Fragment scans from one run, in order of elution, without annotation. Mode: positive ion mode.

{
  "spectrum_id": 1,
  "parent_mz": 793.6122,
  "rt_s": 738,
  "peak_list": [[793.620,999],[158.962,217],[226.946,171],[791.588,148],[308.268,146],[121.094,112],[301.175,112],[201.161,106],[269.242,106],[307.257,105],[587.455,91],[159.111,89],[789.648,79],[439.413,78],[790.627,75],[164.116,71],[163.109,67],[679.552,66],[375.218,66],[459.337,62],[187.126,62],[565.439,62]]
}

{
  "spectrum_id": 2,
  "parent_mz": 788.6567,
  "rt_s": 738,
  "peak_list": [[307.260,999],[786.620,296],[785.603,289],[308.268,205],[445.233,163],[226.950,159],[184.071,93],[158.962,92],[337.110,88],[788.662,84],[283.259,81],[446.235,76],[786.558,76],[151.070,68],[572.399,67],[613.471,58],[258.230,52],[217.153,50],[529.430,50],[116.071,49],[249.090,49],[392.318,49]]
}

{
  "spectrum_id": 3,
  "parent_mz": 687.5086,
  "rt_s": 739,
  "peak_list": [[687.508,999],[403.240,944],[679.453,781],[389.243,706],[447.288,703],[621.410,697],[685.517,597],[496.328,518],[404.245,516],[680.458,505],[117.086,434],[390.247,431],[380.242,405],[563.376,398],[176.130,389],[467.318,385],[371.250,380],[255.227,377],[409.763,369],[525.343,325],[448.293,322],[554.369,300]]
}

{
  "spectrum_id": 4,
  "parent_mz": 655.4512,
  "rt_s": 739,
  "peak_list": [[587.462,999],[653.532,805],[338.105,403],[588.467,328],[337.100,318],[369.240,317],[339.106,188],[589.470,124],[329.204,94],[339.289,92],[343.221,83],[603.536,64],[317.175,61],[285.240,58],[370.248,58],[588.536,50],[343.190,47],[265.254,45],[371.213,42],[371.250,37],[373.233,36],[337.282,36]]
}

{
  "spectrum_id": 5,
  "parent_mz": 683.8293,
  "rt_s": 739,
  "peak_list": [[366.136,999],[365.136,511],[233.170,470],[613.478,396],[338.107,357],[447.291,356],[614.480,355],[175.130,330],[679.462,315],[505.344,299],[244.163,289],[438.291,274],[621.423,265],[117.087,257],[681.526,251],[337.106,247],[108.082,246],[157.118,237],[367.137,219],[622.427,195],[563.376,193],[506.332,186]]
}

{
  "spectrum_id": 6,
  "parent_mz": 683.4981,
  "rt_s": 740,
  "peak_list": [[366.137,999],[365.133,838],[613.480,648],[117.087,513],[175.129,431],[563.371,420],[233.172,409],[447.296,358],[505.334,344],[338.108,329],[337.102,310],[367.139,286],[679.458,263],[115.071,259],[157.119,238],[615.489,228],[621.411,219],[681.567,218],[389.251,215],[273.184,201],[291.213,193],[681.530,192]]
}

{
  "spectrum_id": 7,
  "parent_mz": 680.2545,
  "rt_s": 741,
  "peak_list": [[365.135,999],[337.103,408],[366.137,250],[338.104,104],[613.478,83],[367.142,47],[614.481,33],[447.289,32],[283.263,32]]
}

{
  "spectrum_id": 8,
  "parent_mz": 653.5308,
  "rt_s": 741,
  "peak_list": [[337.103,999],[653.534,272],[338.106,269],[587.464,199],[588.468,70],[369.240,50]]
}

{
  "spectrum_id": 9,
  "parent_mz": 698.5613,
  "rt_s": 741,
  "peak_list": [[698.561,999],[307.260,266],[696.543,166],[695.535,154],[383.209,125],[411.254,103],[403.244,102],[283.265,92],[560.492,74],[387.247,70],[256.234,68],[390.243,67],[229.193,59],[308.268,57],[389.216,57],[319.151,56],[153.161,55],[411.288,55],[145.099,53],[169.192,53],[263.208,52],[384.941,51]]
}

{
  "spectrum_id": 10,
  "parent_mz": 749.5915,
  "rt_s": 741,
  "peak_list": [[749.592,999],[613.479,322],[747.599,180],[163.115,102],[255.226,94],[445.234,77],[308.268,76],[453.303,72],[254.195,72],[614.486,70],[295.209,67],[257.189,64],[337.105,64],[329.240,62],[192.107,62],[109.095,60],[189.074,59],[435.318,58],[293.267,56],[111.111,56],[245.227,55],[291.278,55]]
}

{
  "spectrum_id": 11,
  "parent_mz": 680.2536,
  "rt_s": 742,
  "peak_list": [[365.133,999],[337.103,360],[366.138,225],[338.105,92],[613.476,81],[614.484,40],[505.339,36],[233.171,35],[367.140,31]]
}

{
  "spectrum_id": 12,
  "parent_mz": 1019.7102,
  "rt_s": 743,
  "peak_list": [[1016.721,999],[1019.718,606],[1017.233,593],[1016.228,315],[1017.733,283],[505.343,268],[157.120,228],[117.086,221],[737.495,196],[349.260,189],[331.225,160],[264.194,146],[233.172,140],[969.674,115],[251.180,112],[389.261,107],[273.194,106],[302.712,103],[244.162,98],[291.216,98],[563.381,97],[1015.755,92]]
}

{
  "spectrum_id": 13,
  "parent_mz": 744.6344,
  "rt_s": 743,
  "peak_list": [[741.579,999],[307.261,976],[742.581,479],[308.265,350],[609.484,159],[613.472,143],[184.070,120],[149.093,116],[263.164,107],[239.161,100],[309.269,96],[411.374,90],[441.364,88],[167.103,87],[431.317,84],[271.154,83],[467.300,82],[165.081,77],[512.418,70],[153.126,70],[159.114,66],[482.168,64]]
}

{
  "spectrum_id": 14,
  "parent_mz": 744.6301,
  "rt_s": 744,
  "peak_list": [[307.259,999],[741.584,620],[742.583,383],[308.265,234],[744.634,109],[283.258,81],[741.499,64],[403.221,55],[463.318,51],[163.143,51],[687.138,50],[205.193,50],[97.062,49],[284.289,48],[309.277,48],[445.247,47],[191.162,45],[443.240,44],[168.101,44],[145.097,43],[429.263,43],[123.107,42]]
}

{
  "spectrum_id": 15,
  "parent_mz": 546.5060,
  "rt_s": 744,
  "peak_list": [[283.260,999],[284.264,247],[337.103,175],[163.059,75],[227.196,64],[263.196,56],[105.068,52],[231.130,50],[233.076,50],[159.119,49],[527.390,46],[353.351,42],[109.068,41],[103.992,41],[228.223,41],[207.134,40],[264.262,38],[482.351,38],[303.229,37],[327.241,36]]
}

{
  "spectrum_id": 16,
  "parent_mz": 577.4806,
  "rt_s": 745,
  "peak_list": [[577.480,999],[235.126,226],[337.102,146],[338.115,115],[365.136,94],[236.132,81],[83.084,65],[263.162,61],[575.398,58],[109.117,56],[137.129,54],[311.276,50],[261.115,49],[165.060,47],[233.072,47],[285.257,47],[575.454,40]]
}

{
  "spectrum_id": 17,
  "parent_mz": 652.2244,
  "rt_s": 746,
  "peak_list": [[337.104,999],[338.106,212],[255.231,51]]
}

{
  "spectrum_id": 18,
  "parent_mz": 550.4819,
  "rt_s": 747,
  "peak_list": [[133.099,999],[175.107,483],[105.066,400],[157.097,203],[548.344,159],[111.109,133],[193.122,124],[193.103,117],[131.078,116],[283.266,110],[119.086,101],[171.106,100],[296.319,100],[133.987,93],[147.119,91],[105.100,89],[335.290,89],[345.235,89],[298.269,82],[515.623,79],[345.191,75],[284.266,74]]
}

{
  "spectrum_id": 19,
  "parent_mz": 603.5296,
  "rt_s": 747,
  "peak_list": [[255.229,999],[603.521,539],[365.135,376],[289.174,170],[333.278,158],[601.518,157],[601.481,133],[261.108,125],[262.108,108],[91.053,104],[157.096,94],[319.216,93],[183.097,89],[443.170,81],[365.189,81],[599.452,80],[546.520,77],[378.212,76],[289.144,74],[195.130,73],[283.264,73],[291.191,67]]
}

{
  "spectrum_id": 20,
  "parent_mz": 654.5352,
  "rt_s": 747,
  "peak_list": [[337.104,999],[338.106,352],[654.538,285],[317.172,111],[339.108,66],[587.470,51],[183.097,40]]
}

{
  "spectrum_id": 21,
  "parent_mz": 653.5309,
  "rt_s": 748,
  "peak_list": [[337.102,999],[653.529,352],[338.107,162],[339.105,42],[317.166,36]]
}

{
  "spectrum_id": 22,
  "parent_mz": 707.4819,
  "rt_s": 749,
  "peak_list": [[639.494,999],[365.134,753],[640.497,414],[705.560,201],[366.136,184],[641.504,76],[267.157,35],[243.095,35],[359.249,33]]
}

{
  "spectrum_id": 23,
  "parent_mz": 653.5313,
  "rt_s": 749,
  "peak_list": [[337.102,999],[653.532,546],[338.105,208],[339.111,49],[317.171,37],[651.514,36],[255.229,35]]
}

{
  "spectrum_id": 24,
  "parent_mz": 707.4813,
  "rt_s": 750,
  "peak_list": [[639.492,999],[365.133,824],[640.497,317],[705.565,265],[366.140,178],[641.502,79],[267.154,45],[607.387,38],[303.229,33],[642.505,33],[359.255,30]]
}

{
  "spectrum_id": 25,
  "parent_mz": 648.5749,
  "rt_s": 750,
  "peak_list": [[337.103,999],[255.229,886],[256.233,142],[338.109,92],[648.574,33]]
}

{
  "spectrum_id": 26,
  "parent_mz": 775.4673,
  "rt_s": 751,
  "peak_list": [[639.496,999],[640.502,266],[773.548,100],[641.492,95],[111.085,76],[773.593,74],[359.021,69],[772.585,68],[283.263,64],[771.570,61],[135.115,59],[355.071,52],[166.122,51],[349.203,49],[233.109,46],[641.563,46],[466.337,45],[263.125,45],[447.311,44],[101.056,44],[181.155,43],[642.454,43]]
}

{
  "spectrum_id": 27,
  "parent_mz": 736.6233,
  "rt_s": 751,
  "peak_list": [[255.229,999],[256.227,233],[237.157,141],[451.278,137],[452.295,137],[181.122,121],[307.725,121],[734.566,119],[597.483,115],[453.291,111],[420.346,102],[305.205,99],[343.289,95],[361.233,92],[733.583,90],[337.193,89],[456.275,89],[736.614,88],[233.169,87],[157.095,84],[147.114,83],[455.235,83]]
}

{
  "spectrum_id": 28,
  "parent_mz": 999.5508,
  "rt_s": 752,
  "peak_list": [[337.102,999],[338.106,144],[685.432,111],[686.438,48]]
}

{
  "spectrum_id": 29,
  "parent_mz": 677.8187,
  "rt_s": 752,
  "peak_list": [[365.134,999],[337.102,548],[663.449,464],[366.136,226],[607.386,218],[664.455,169],[338.105,90],[608.394,63],[551.326,55],[613.479,51],[233.172,35],[175.130,33]]
}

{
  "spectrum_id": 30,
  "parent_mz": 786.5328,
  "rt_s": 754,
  "peak_list": [[124.082,999],[307.261,213],[125.085,194],[445.229,145],[783.611,72],[784.589,72],[365.144,69],[784.649,68],[308.261,61],[783.870,60],[784.205,58],[184.071,54],[126.049,37],[261.245,36],[251.096,34],[446.236,33],[123.091,31]]
}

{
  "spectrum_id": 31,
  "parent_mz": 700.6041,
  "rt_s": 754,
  "peak_list": [[697.561,999],[307.262,948],[698.557,827],[308.265,328],[639.491,158],[309.270,118],[685.431,116],[111.078,114],[686.439,92],[389.226,81],[387.255,61],[167.107,60],[87.042,57],[371.100,55],[97.063,54],[333.232,52],[137.082,52],[132.970,50],[629.948,49],[669.949,49],[133.078,49],[217.121,49]]
}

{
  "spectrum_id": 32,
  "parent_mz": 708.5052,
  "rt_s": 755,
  "peak_list": [[365.134,999],[639.493,733],[607.389,655],[551.328,466],[663.445,416],[705.566,350],[640.495,344],[495.261,262],[664.459,223],[706.567,219],[608.391,218],[366.138,207],[552.328,134],[641.498,101],[267.153,76],[455.306,65],[496.270,58],[609.394,51],[687.460,44],[367.136,43],[708.514,39],[439.212,37]]
}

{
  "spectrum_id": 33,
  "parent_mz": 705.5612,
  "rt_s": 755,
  "peak_list": [[365.132,999],[639.493,703],[705.564,578],[607.392,416],[551.326,331],[640.493,316],[366.137,311],[663.451,269],[495.260,252],[685.429,131],[608.391,102],[686.430,96],[552.326,82],[664.447,73],[439.202,64],[641.500,55],[269.246,50],[687.118,50],[496.272,47],[308.263,41],[267.153,40],[703.551,39]]
}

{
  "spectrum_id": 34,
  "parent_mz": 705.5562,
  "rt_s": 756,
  "peak_list": [[365.133,999],[639.491,745],[705.558,674],[607.387,376],[551.320,329],[663.453,294],[366.134,195],[495.261,176],[640.499,172],[685.434,92],[664.450,86],[308.263,75],[686.431,66],[608.388,63],[552.339,61],[703.525,54],[307.257,48],[367.140,46],[267.150,39],[387.229,36],[496.265,35],[702.547,35]]
}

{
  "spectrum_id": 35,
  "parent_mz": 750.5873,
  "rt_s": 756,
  "peak_list": [[750.590,999],[613.474,462],[283.260,303],[183.098,213],[125.087,190],[614.480,189],[333.200,174],[255.234,172],[686.441,169],[213.156,165],[141.088,154],[747.548,142],[161.136,136],[469.278,135],[176.136,130],[251.163,128],[685.430,128],[340.301,127],[95.082,121],[251.183,121],[319.185,121],[481.320,119]]
}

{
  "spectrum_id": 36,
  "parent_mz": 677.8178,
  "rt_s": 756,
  "peak_list": [[663.449,999],[365.132,654],[607.387,448],[337.102,369],[664.453,257],[551.326,134],[366.137,130],[608.390,104],[613.476,53],[338.105,41]]
}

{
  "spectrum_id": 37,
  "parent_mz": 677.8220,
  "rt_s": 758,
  "peak_list": [[365.133,999],[663.450,651],[337.101,445],[607.387,312],[366.137,202],[664.450,179],[551.326,130],[608.390,79],[338.106,74],[552.326,44],[613.472,44],[175.127,40]]
}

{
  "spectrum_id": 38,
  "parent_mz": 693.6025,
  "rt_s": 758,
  "peak_list": [[255.230,999],[256.235,468],[283.260,211],[639.500,210],[693.597,197],[115.069,171],[397.263,140],[690.561,133],[554.367,113],[691.563,111],[365.125,109],[495.270,106],[383.217,98],[133.097,97],[552.325,97],[313.211,89],[173.126,86],[438.296,80],[671.454,80],[159.127,77],[621.409,77],[111.074,76]]
}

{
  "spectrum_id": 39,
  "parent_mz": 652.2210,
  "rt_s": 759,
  "peak_list": [[337.102,999],[338.106,182],[255.229,81]]
}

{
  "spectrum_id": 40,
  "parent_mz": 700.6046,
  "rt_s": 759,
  "peak_list": [[307.259,999],[697.550,437],[309.266,181],[389.224,171],[308.263,136],[698.542,85],[175.130,64],[385.231,62],[697.469,51],[388.254,50],[647.617,49],[503.315,48],[381.336,47],[645.720,47],[195.140,44],[134.082,44],[417.248,44],[197.107,43],[408.256,42],[685.430,42],[361.232,42],[301.281,40]]
}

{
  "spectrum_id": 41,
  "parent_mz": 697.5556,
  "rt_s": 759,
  "peak_list": [[307.261,999],[697.557,637],[385.234,232],[308.267,144],[695.521,130],[397.268,115],[695.581,103],[151.108,98],[119.083,94],[257.236,89],[133.098,72],[177.161,69],[166.160,66],[389.228,66],[413.268,66],[251.147,65],[138.036,64],[95.080,62],[279.196,61],[97.097,60],[412.277,60],[103.073,59]]
}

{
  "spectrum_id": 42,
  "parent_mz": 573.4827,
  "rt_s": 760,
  "peak_list": [[573.482,999],[337.101,528],[309.277,501],[365.142,168],[319.252,164],[261.105,107],[158.965,101],[571.455,101],[366.139,78],[289.172,77],[269.005,73],[146.991,72],[337.166,72],[167.068,66],[98.106,64],[160.036,57],[175.111,52],[263.165,50],[175.080,49],[338.104,49],[404.383,49],[242.860,48]]
}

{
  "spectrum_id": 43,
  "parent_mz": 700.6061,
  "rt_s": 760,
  "peak_list": [[307.259,999],[697.546,297],[385.240,195],[308.264,177],[698.555,146],[389.238,97],[386.237,90],[639.504,80],[123.113,78],[387.233,78],[175.128,71],[287.245,57],[640.492,54],[389.210,50],[700.615,50],[289.197,47],[641.911,46],[163.072,45],[388.211,45],[117.087,44],[228.188,43],[309.279,43]]
}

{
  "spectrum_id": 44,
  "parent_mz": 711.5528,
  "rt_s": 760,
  "peak_list": [[365.133,999],[366.136,649],[711.548,524],[640.499,465],[663.452,355],[551.326,310],[607.390,246],[641.509,230],[664.454,165],[709.536,163],[552.329,161],[367.136,141],[608.394,135],[639.497,126],[401.228,115],[529.426,102],[525.363,92],[317.210,87],[317.170,84],[455.304,78],[643.533,78],[687.120,77]]
}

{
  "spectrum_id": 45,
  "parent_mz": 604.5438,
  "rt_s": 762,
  "peak_list": [[255.229,999],[604.535,152],[365.142,97],[256.238,61],[283.260,55],[197.071,52],[367.130,33],[195.107,32],[313.273,32]]
}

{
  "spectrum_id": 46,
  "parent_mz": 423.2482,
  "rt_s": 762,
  "peak_list": [[180.984,999],[152.989,517],[134.979,317],[162.977,186],[198.998,114],[251.125,103],[337.097,103],[268.214,88],[149.938,81],[106.985,78],[281.212,74],[279.083,69],[171.132,68],[196.098,67],[214.096,58],[275.087,54],[237.097,53],[163.961,52]]
}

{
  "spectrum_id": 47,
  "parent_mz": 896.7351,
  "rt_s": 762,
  "peak_list": [[283.261,999],[896.734,270],[894.748,135],[554.375,109],[217.158,100],[285.262,99],[894.663,87],[893.706,85],[451.327,83],[255.211,80],[89.073,77],[583.473,75],[893.631,75],[618.496,71],[218.161,70],[150.098,69],[387.250,69],[461.327,68],[263.156,67],[284.266,67],[177.112,65],[337.091,65]]
}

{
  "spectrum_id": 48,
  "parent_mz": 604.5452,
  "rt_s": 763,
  "peak_list": [[255.230,999],[256.232,157],[365.136,58],[261.145,53],[283.262,39],[602.487,37],[241.211,32],[337.096,31],[601.531,30]]
}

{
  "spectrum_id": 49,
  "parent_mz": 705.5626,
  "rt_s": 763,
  "peak_list": [[365.134,999],[705.563,743],[639.497,272],[640.505,139],[366.134,105],[409.264,56],[679.458,56],[607.397,43],[309.273,37],[308.264,31]]
}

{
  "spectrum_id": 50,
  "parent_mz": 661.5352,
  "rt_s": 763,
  "peak_list": [[661.535,999],[495.262,267],[659.518,253],[317.172,176],[551.329,138],[552.332,89],[658.526,81],[439.202,72],[318.176,69],[607.384,59],[203.176,58],[307.262,56],[151.111,55],[255.231,53],[125.094,48],[115.070,44],[657.474,42],[94.061,42],[347.209,41],[496.271,40],[363.277,39],[373.233,39]]
}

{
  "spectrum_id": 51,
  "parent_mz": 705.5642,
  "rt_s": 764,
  "peak_list": [[365.133,999],[705.560,704],[366.137,157],[639.489,151],[640.496,76],[703.558,42],[447.289,40],[284.266,38],[117.087,38],[607.394,37],[702.540,36],[307.259,36],[367.137,33],[283.256,33],[206.140,32],[389.248,32],[309.272,31],[438.792,31]]
}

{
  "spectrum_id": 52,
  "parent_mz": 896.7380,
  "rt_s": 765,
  "peak_list": [[283.259,999],[896.741,631],[284.264,320],[894.640,196],[838.630,158],[226.952,135],[201.160,118],[893.692,117],[337.104,111],[117.088,99],[291.150,88],[679.534,86],[369.217,85],[137.107,85],[365.126,84],[894.724,83],[139.038,82],[415.311,82],[683.563,80],[99.040,76],[583.451,76],[413.327,75]]
}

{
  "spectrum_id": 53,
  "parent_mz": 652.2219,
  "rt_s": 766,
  "peak_list": [[337.103,999],[338.105,197],[255.230,38],[295.191,34]]
}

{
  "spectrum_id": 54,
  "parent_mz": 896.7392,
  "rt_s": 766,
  "peak_list": [[896.741,999],[283.259,378],[893.650,179],[894.665,165],[513.379,165],[894.726,139],[622.416,102],[759.579,94],[459.373,90],[581.615,87],[893.083,87],[412.400,84],[284.265,82],[135.108,81],[226.945,79],[447.900,79],[407.283,78],[413.359,78],[245.157,77],[246.169,77],[554.396,77],[157.123,77]]
}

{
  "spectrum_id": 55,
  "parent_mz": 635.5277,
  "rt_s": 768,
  "peak_list": [[635.520,999],[339.287,139],[633.492,128],[161.129,123],[283.259,114],[320.192,114],[281.248,101],[328.241,92],[293.178,89],[364.955,88],[217.112,87],[157.990,86],[269.222,85],[308.293,81],[261.219,80],[243.214,78],[325.322,74],[632.534,74],[291.154,74],[599.502,74],[353.237,73],[275.240,72]]
}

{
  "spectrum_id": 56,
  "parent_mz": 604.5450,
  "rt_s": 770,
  "peak_list": [[255.230,999],[604.537,173],[261.108,130],[283.259,92],[256.228,91],[365.133,88],[327.221,77],[333.278,66],[601.532,59],[297.282,53],[601.489,52],[195.118,45],[602.488,43],[602.832,37],[309.274,36],[337.112,35],[366.134,34],[289.131,33],[403.782,32],[203.183,31],[261.146,31]]
}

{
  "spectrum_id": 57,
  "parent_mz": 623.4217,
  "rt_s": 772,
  "peak_list": [[555.435,999],[327.222,902],[273.177,491],[556.438,403],[621.550,298],[311.193,203],[328.226,166],[312.198,146],[274.183,134],[557.437,125],[209.110,103],[135.111,100],[337.099,80],[93.066,74],[297.148,61],[181.158,57],[309.276,57],[105.067,57],[153.087,57],[299.189,57],[111.026,56],[505.848,54]]
}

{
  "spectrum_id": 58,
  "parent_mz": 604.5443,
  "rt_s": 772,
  "peak_list": [[255.229,999],[256.238,168],[365.142,74],[327.228,69],[601.506,53],[325.207,50],[261.109,50],[333.269,48],[209.073,43],[602.528,43],[283.259,41],[233.111,37]]
}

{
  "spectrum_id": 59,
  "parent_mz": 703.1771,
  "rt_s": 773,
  "peak_list": [[365.136,999],[307.262,759],[117.086,269],[175.129,255],[701.524,246],[679.462,223],[447.291,216],[233.174,189],[505.328,179],[308.262,153],[291.215,144],[556.436,140],[700.615,139],[389.250,130],[621.414,127],[244.163,124],[215.143,123],[563.386,118],[503.323,113],[115.071,98],[622.420,97],[173.114,93]]
}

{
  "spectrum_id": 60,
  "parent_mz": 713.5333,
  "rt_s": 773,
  "peak_list": [[401.226,999],[713.530,586],[581.446,232],[711.571,212],[337.273,198],[711.515,185],[402.229,147],[403.244,142],[367.140,131],[307.258,105],[205.039,102],[366.132,102],[710.595,99],[471.375,92],[337.099,92],[135.000,84],[457.338,82],[511.412,82],[162.131,76],[641.523,74],[642.468,73],[378.285,70]]
}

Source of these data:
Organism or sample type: Homo sapiens
MS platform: maXis
Study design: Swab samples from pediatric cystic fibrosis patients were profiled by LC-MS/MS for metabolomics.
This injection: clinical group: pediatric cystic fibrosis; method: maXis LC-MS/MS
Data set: Pediatric CF samples
